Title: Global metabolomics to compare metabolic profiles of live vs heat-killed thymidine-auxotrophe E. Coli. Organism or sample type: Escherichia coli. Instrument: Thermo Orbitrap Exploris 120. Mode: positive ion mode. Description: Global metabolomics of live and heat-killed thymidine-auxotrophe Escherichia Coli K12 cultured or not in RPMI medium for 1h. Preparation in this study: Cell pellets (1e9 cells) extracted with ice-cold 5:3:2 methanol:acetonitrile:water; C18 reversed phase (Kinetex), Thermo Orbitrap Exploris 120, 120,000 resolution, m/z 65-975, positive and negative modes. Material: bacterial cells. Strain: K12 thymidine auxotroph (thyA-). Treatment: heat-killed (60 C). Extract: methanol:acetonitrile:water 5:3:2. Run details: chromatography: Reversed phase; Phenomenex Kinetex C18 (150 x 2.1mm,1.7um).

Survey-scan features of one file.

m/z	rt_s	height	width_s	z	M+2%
113.964	225	4.2e6	1	-	-
165.991	225	3.5e6	3	1	35
112.518	225	2.5e6	3	-	-
184.002	225	2.4e6	4	1	31
143.959	225	1.9e6	3	-	-
226.012	225	1.7e6	3	1	43
112.517	225	1.0e6	3	-	-
185.983	225	1.0e6	2	-	-
142.991	225	1.0e6	3	-	-
133.033	225	9.7e5	2	-	-
89.507	225	2.7e7	1	-	-
90.507	225	1.8e7	2	-	-
111.522	225	1.4e7	3	-	-
207.018	225	9.8e6	3	1	39
111.519	225	5.3e6	3	1	16
122.547	225	4.6e6	3	-	-
156.991	225	3.3e6	2	1	43
125.986	225	3.2e6	2	-	-
130.533	225	2.9e6	1	-	-
115.964	225	2.4e6	3	-	-
98.014	225	2.2e6	2	-	-
114.017	225	2.2e6	3	-	-
102.536	225	2.2e6	2	-	-
89.008	225	2.0e6	2	-	-
163.990	225	1.5e6	1	-	-
100.014	225	1.5e6	3	-	-
100.011	225	1.1e6	3	-	-
110.020	225	8.8e7	1	1	66
102.034	225	2.5e7	2	-	-
154.990	225	2.1e7	1	-	-
90.526	225	1.1e7	2	-	-
81.521	225	8.0e6	3	-	-
109.023	225	6.8e6	1	-	-
167.013	225	4.6e6	2	1	-
181.988	225	1.4e6	2	-	-
120.026	225	1.1e6	3	-	-
98.512	225	4.3e7	1	-	-
89.507	225	4.2e7	1	-	-
109.522	225	5.3e6	3	-	-
205.017	225	4.6e6	4	1	-
386.732	225	1.1e6	3	2	-
110.020	226	1.0e8	1	1	55
111.020	226	1.0e8	1	-	-
182.985	226	2.6e7	16	1	-
85.076	226	2.3e6	2	-	-
180.990	226	1.6e6	16	1	-
328.915	226	1.2e6	17	-	-
119.014	226	3.5e6	4	-	-
202.078	226	1.7e6	29	-	-
111.020	226	1.3e8	3	1	-
89.507	226	5.0e7	1	-	-
141.959	226	9.5e6	5	-	-
109.023	226	7.9e6	4	-	-
130.522	226	4.0e6	4	-	-
97.515	226	3.0e6	2	-	-
195.993	226	2.9e6	4	-	-
110.020	227	1.2e8	2	-	-
112.018	227	3.2e7	2	-	-
154.990	227	2.4e7	4	1	-
113.964	227	1.3e7	3	-	-
110.520	227	2.6e6	11	-	-
110.519	227	1.7e6	2	-	-
110.522	227	1.0e7	8	-	-
130.533	227	4.7e6	8	-	-
88.509	227	2.9e6	2	-	-
167.999	227	1.8e6	5	-	-
84.081	227	1.4e6	14	-	-
126.972	227	1.3e6	5	-	-
77.999	227	1.2e6	3	-	-
90.526	227	4.5e6	4	-	-
68.993	227	1.6e6	3	-	-
165.983	227	1.1e6	6	-	-
140.951	227	1.0e6	5	-	-
89.507	227	4.9e7	2	-	-
116.524	227	1.8e6	5	-	-
152.995	227	1.3e6	16	-	-
172.956	228	4.0e6	3	1	32
110.020	228	1.1e8	2	-	-
68.993	228	1.6e6	2	-	-
172.956	229	3.1e6	1	-	-
158.961	229	3.1e6	2	-	-
131.974	229	1.7e6	4	-	-
186.956	229	1.6e6	3	-	-
98.512	230	5.4e7	1	1	-
89.507	230	4.7e7	2	-	-
113.017	230	1.8e6	2	-	-
282.910	230	1.6e6	5	1	-
130.522	230	1.5e6	2	-	-
110.020	230	1.0e8	1	-	-
98.512	230	5.3e7	1	1	4
111.020	230	2.7e7	2	-	-
99.512	230	5.4e6	12	-	-
118.528	230	2.4e6	7	-	-
68.993	230	1.6e6	3	-	-
113.017	230	1.5e6	6	-	-
109.023	230	6.0e6	1	-	-
111.020	231	2.9e7	5	-	-
77.999	231	1.6e6	4	-	-
98.512	231	5.3e7	1	-	-
89.507	231	4.6e7	2	-	-
113.964	231	1.4e7	4	-	-
184.986	231	2.5e6	4	-	-
81.521	231	1.4e6	4	-	-
110.020	232	9.4e7	1	-	-
115.964	232	9.9e5	2	-	-
89.507	232	4.7e7	2	-	-
102.034	232	5.4e6	2	-	-
113.964	232	1.4e7	1	-	-
110.020	233	1.0e8	2	-	-
89.507	233	4.6e7	2	-	-
90.507	233	1.9e6	1	-	-
68.993	233	1.5e6	2	-	-
98.512	234	5.5e7	2	-	-
109.023	234	5.9e6	2	-	-
102.034	234	4.5e6	2	-	-
97.515	234	3.9e6	12	-	-
88.509	234	2.8e6	8	-	-
90.507	234	1.7e6	1	-	-
113.964	234	1.6e7	2	1	5
112.018	234	7.7e6	6	-	-
130.533	234	2.3e6	6	-	-
99.013	234	1.2e6	19	-	-
287.889	234	1.9e6	11	-	-
77.999	234	1.6e6	4	-	-
89.507	235	4.8e7	2	-	-
68.994	235	1.9e6	2	-	-
110.020	235	9.4e7	2	-	-
98.512	235	6.1e7	2	-	-
141.959	235	8.7e6	7	1	-
99.014	235	4.2e6	20	-	-
88.509	235	2.8e6	1	-	-
131.974	235	2.4e6	7	-	-
169.977	235	1.2e6	12	-	-
119.536	236	1.3e6	21	-	-
98.512	236	5.7e7	1	1	-
89.507	236	4.5e7	2	1	-
102.034	236	4.2e6	2	-	-
90.009	236	3.2e6	17	-	-
113.964	236	1.5e7	3	-	-
156.991	236	1.1e6	8	-	-
98.512	237	5.8e7	4	1	-
99.014	237	3.7e6	2	-	-
131.974	237	2.5e6	6	1	-
89.507	237	4.6e7	2	-	-
110.522	237	7.8e6	6	-	-
110.020	237	7.6e7	1	-	-
111.020	237	1.2e7	1	-	-
159.969	237	2.6e6	16	-	-
169.977	237	1.3e6	4	-	-
90.507	238	1.5e6	4	-	-
89.507	238	4.5e7	1	-	-
109.023	238	4.8e6	2	-	-
102.034	238	3.6e6	1	-	-
88.509	238	2.7e6	2	-	-
68.994	238	1.7e6	1	-	-
111.522	238	1.1e6	2	-	-
199.988	238	2.1e6	22	-	-
171.993	238	1.1e6	9	-	-
110.020	238	7.5e7	1	-	-
89.507	238	4.4e7	1	-	-
112.018	238	5.0e6	1	-	-
110.020	239	7.2e7	5	-	-
186.956	239	2.4e6	15	-	-
118.528	239	2.0e6	5	-	-
201.008	239	1.6e6	16	-	-
171.993	239	1.2e6	19	-	-
98.512	240	5.4e7	5	-	-
158.961	240	6.6e6	26	-	-
110.522	240	5.2e6	1	-	-
176.972	240	1.2e6	14	-	-
81.521	240	1.2e6	1	-	-
89.507	240	4.0e7	2	-	-
109.023	240	4.3e6	2	1	-
90.507	240	1.4e6	2	-	-
111.522	240	1.1e6	3	-	-
97.515	240	2.9e6	1	-	-
77.999	240	1.5e6	2	-	-
89.507	241	3.4e7	1	-	-
89.507	242	3.4e7	2	-	-
90.526	242	2.3e6	4	-	-
77.999	242	1.2e6	3	-	-
97.515	242	2.6e6	3	-	-
131.974	242	1.7e6	3	-	-
113.964	243	1.1e7	4	-	-
99.512	243	2.9e6	5	-	-
100.510	243	1.2e6	4	-	-
172.956	243	1.0e6	8	-	-
89.507	243	2.9e7	1	-	-
110.522	243	3.5e6	2	-	-
118.528	243	1.4e6	4	-	-
88.509	244	1.6e6	5	-	-
110.020	244	4.0e7	1	-	-
89.507	244	2.9e7	2	-	-
102.034	244	2.9e6	1	-	-
201.008	244	1.3e6	5	-	-
90.507	244	1.2e6	4	-	-
81.521	244	1.2e6	5	-	-
110.020	245	3.5e7	5	-	-
98.512	245	3.1e7	1	-	-
89.507	245	2.2e7	1	-	-
112.018	245	2.9e6	1	-	-
77.999	245	1.1e6	4	-	-
90.526	245	2.2e6	2	-	-
131.974	245	1.3e6	3	-	-
98.512	245	3.1e7	2	1	-
112.018	245	2.8e6	1	-	-
97.515	245	1.9e6	3	-	-
89.507	246	2.1e7	2	-	-
99.513	246	2.4e6	1	-	-
90.526	247	2.1e6	2	-	-
111.020	247	6.6e6	1	-	-
111.020	248	7.3e6	3	-	-
89.507	248	1.7e7	3	1	-
112.018	248	2.3e6	3	-	-
90.526	249	2.2e6	3	-	-
109.023	249	1.3e6	6	-	-
110.020	249	1.9e7	1	-	-
98.512	250	2.2e7	4	-	-
111.020	250	5.2e6	3	1	-
113.964	250	4.4e6	3	-	-
99.513	250	2.2e6	1	-	-
81.521	250	1.0e6	3	-	-
110.020	250	1.8e7	1	-	-
99.512	250	2.2e6	2	-	-
89.507	251	1.3e7	2	-	-
89.507	251	1.3e7	3	-	-
112.018	251	1.9e6	1	-	-
97.515	251	1.1e6	4	-	-
111.020	252	4.3e6	2	-	-
113.964	252	3.4e6	1	-	-
99.513	252	1.9e6	1	-	-
112.018	252	1.6e6	2	-	-
81.521	252	1.0e6	2	-	-
99.512	253	2.0e6	1	-	-
102.034	253	1.8e6	1	-	-
99.513	254	1.8e6	1	-	-
89.507	254	1.1e7	2	-	-
90.526	254	2.0e6	2	-	-
102.034	254	1.6e6	3	-	-
111.020	254	3.8e6	3	-	-
98.512	255	1.5e7	1	1	-
89.507	256	9.3e6	1	-	-
90.526	256	2.1e6	4	-	-
98.512	257	1.4e7	1	-	-
89.507	257	9.9e6	4	-	-
110.020	257	9.6e6	2	-	-
102.034	257	1.5e6	4	-	-
97.515	257	9.8e5	3	-	-
111.020	257	3.0e6	1	-	-
113.964	257	2.4e6	3	-	-
111.020	258	2.8e6	1	-	-
113.964	258	2.2e6	1	-	-
99.512	259	1.8e6	2	-	-
98.512	259	1.3e7	3	-	-
111.020	260	2.7e6	1	-	-
90.526	260	2.1e6	5	-	-
102.034	261	1.2e6	2	-	-
110.020	262	6.0e6	2	-	-
89.507	262	7.5e6	2	-	-
110.020	262	5.6e6	3	-	-
98.512	263	1.1e7	4	-	-
89.507	263	6.7e6	2	1	-
89.507	264	6.4e6	1	1	-
113.964	264	1.6e6	2	-	-
158.961	264	2.4e6	6	-	-
89.507	265	6.6e6	3	-	-
110.020	265	4.5e6	2	-	-
98.512	265	9.9e6	2	-	-
90.526	265	2.0e6	4	-	-
98.512	266	9.1e6	1	-	-
110.020	267	4.0e6	2	-	-
99.512	267	1.6e6	5	-	-
89.507	267	5.9e6	4	-	-
111.020	267	1.7e6	4	-	-
113.964	268	1.3e6	2	-	-
110.020	268	3.7e6	5	-	-
99.512	270	1.4e6	1	-	-
111.020	270	1.4e6	5	-	-
89.507	271	5.0e6	1	-	-
90.526	271	1.9e6	2	-	-
98.512	271	8.1e6	1	-	-
89.507	271	5.2e6	2	-	-
89.507	272	5.1e6	1	-	-
98.512	272	8.1e6	1	-	-
158.961	272	2.0e6	12	-	-
89.507	272	5.0e6	1	-	-
90.526	273	1.9e6	2	-	-
89.507	273	5.1e6	6	-	-
99.512	273	1.6e6	1	-	-
98.512	274	7.4e6	1	-	-
98.512	274	8.0e6	4	-	-
90.526	274	1.9e6	1	-	-
90.526	275	1.8e6	2	-	-
99.512	275	1.6e6	4	-	-
98.512	276	7.0e6	1	-	-
98.512	276	7.1e6	1	-	-
99.512	277	1.4e6	1	-	-
110.020	277	2.1e6	3	1	-
111.020	277	1.1e6	5	-	-
98.512	278	6.9e6	2	-	-
90.526	278	1.8e6	3	-	-
99.512	279	1.4e6	2	-	-
84.081	279	1.3e6	1	-	-
98.512	279	6.5e6	1	-	-
89.507	280	3.9e6	2	-	-
90.526	280	1.7e6	2	-	-
110.020	281	1.9e6	3	-	-
99.512	281	1.4e6	3	-	-
98.512	281	6.5e6	1	-	-
89.507	281	3.9e6	1	-	-
84.081	281	1.1e6	2	-	-
84.081	282	1.2e6	4	-	-
89.507	282	3.6e6	2	-	-
98.512	283	6.0e6	1	-	-
98.512	283	6.1e6	1	-	-
89.507	284	3.8e6	3	-	-
90.526	284	1.8e6	2	-	-
158.961	284	1.6e6	5	-	-
98.512	284	6.1e6	2	-	-
99.513	285	1.3e6	1	-	-
110.020	285	1.6e6	2	-	-
90.526	286	1.7e6	2	-	-
89.507	286	3.5e6	1	-	-
89.507	287	3.5e6	4	-	-
84.081	287	1.1e6	1	-	-
99.513	288	1.2e6	2	-	-
89.507	288	3.3e6	2	-	-
98.512	288	5.6e6	2	-	-
90.526	288	1.7e6	4	-	-
110.020	288	1.4e6	3	-	-
99.513	288	1.2e6	2	-	-
89.507	290	3.4e6	1	-	-
98.512	290	5.1e6	1	-	-
89.507	291	3.3e6	2	-	-
98.512	292	5.5e6	3	-	-
90.526	292	1.7e6	2	-	-
99.512	292	1.2e6	4	-	-
89.507	293	3.2e6	1	-	-
84.081	293	1.2e6	11	-	-
90.526	294	1.7e6	2	-	-
90.526	295	1.7e6	1	-	-
89.507	296	3.1e6	4	-	-
110.020	296	1.4e6	3	-	-
99.512	296	1.1e6	4	-	-
98.512	296	5.1e6	2	-	-
90.526	296	1.7e6	3	-	-
84.081	296	1.0e6	1	-	-
98.512	297	5.0e6	4	-	-
99.512	297	1.1e6	2	-	-
84.081	298	1.2e6	1	-	-
90.526	299	1.6e6	1	-	-
84.081	299	1.2e6	2	-	-
89.507	299	3.0e6	1	-	-
